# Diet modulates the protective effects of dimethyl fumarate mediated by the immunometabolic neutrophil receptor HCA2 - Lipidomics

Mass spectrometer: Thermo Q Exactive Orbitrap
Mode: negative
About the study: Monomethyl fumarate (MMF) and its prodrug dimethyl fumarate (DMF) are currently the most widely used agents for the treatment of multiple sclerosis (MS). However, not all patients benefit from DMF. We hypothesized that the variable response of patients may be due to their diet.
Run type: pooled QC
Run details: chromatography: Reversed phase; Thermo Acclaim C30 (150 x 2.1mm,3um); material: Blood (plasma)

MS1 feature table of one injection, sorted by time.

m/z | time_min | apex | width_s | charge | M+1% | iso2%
552.368 | 5.39 | 5.2e4 | 10 | - | - | -
707.500 | 5.39 | 4.4e4 | 12 | - | - | -
451.380 | 5.39 | 3.6e4 | 28 | 1 | 43 | -
509.331 | 5.43 | 1.7e5 | 10 | 1 | 39 | -
422.307 | 5.43 | 1.1e5 | 8 | 1 | 22 | -
1360.762 | 5.43 | 6.1e4 | 8 | 1 | 95 | -
501.396 | 5.47 | 1.9e5 | 36 | - | - | -
578.870 | 5.47 | 3.7e4 | 25 | - | - | -
520.378 | 5.47 | 3.4e4 | 13 | - | - | -
494.363 | 5.49 | 2.7e5 | 10 | 1 | 27 | 4
480.311 | 5.49 | 9.0e4 | 8 | - | - | -
698.479 | 5.49 | 7.6e4 | 8 | 1 | 41 | -
463.323 | 5.49 | 4.4e4 | 8 | 1 | 29 | -
720.461 | 5.49 | 3.8e4 | 8 | - | - | -
660.508 | 5.52 | 9.9e4 | 11 | 1 | 39 | -
706.514 | 5.52 | 7.8e4 | 8 | - | - | -
696.485 | 5.52 | 3.3e4 | 8 | - | - | -
427.323 | 5.55 | 7.6e4 | 9 | 1 | 41 | -
650.442 | 5.57 | 6.5e4 | 7 | - | - | -
462.303 | 5.57 | 3.3e4 | 7 | - | - | -
1277.725 | 5.60 | 1.6e5 | 9 | 1 | 65 | -
1231.718 | 5.64 | 7.5e4 | 8 | - | - | -
752.516 | 5.64 | 6.8e4 | 6 | - | - | -
673.394 | 5.67 | 7.7e5 | 9 | 1 | 42 | -
734.505 | 5.67 | 2.0e5 | 24 | 1 | 33 | -
759.491 | 5.71 | 6.9e5 | 12 | 1 | 37 | -
923.508 | 5.71 | 3.2e5 | 20 | - | - | -
830.523 | 5.71 | 2.1e5 | 15 | - | - | -
503.411 | 5.71 | 1.5e5 | 17 | - | - | -
1008.470 | 5.75 | 9.5e5 | 10 | - | - | -
794.478 | 5.75 | 5.5e5 | 7 | - | - | -
1144.446 | 5.75 | 5.2e5 | 15 | - | - | -
821.497 | 5.75 | 4.2e5 | 10 | - | - | -
827.480 | 5.75 | 3.1e5 | 15 | 1 | 58 | -
963.455 | 5.75 | 1.6e5 | 17 | - | - | -
502.399 | 5.75 | 1.2e5 | 20 | - | - | -
634.447 | 5.79 | 7.5e5 | 13 | 1 | 33 | -
803.533 | 5.79 | 7.4e5 | 8 | - | - | -
1076.456 | 5.79 | 4.9e5 | 10 | 1 | 49 | -
895.467 | 5.79 | 3.1e5 | 13 | - | - | -
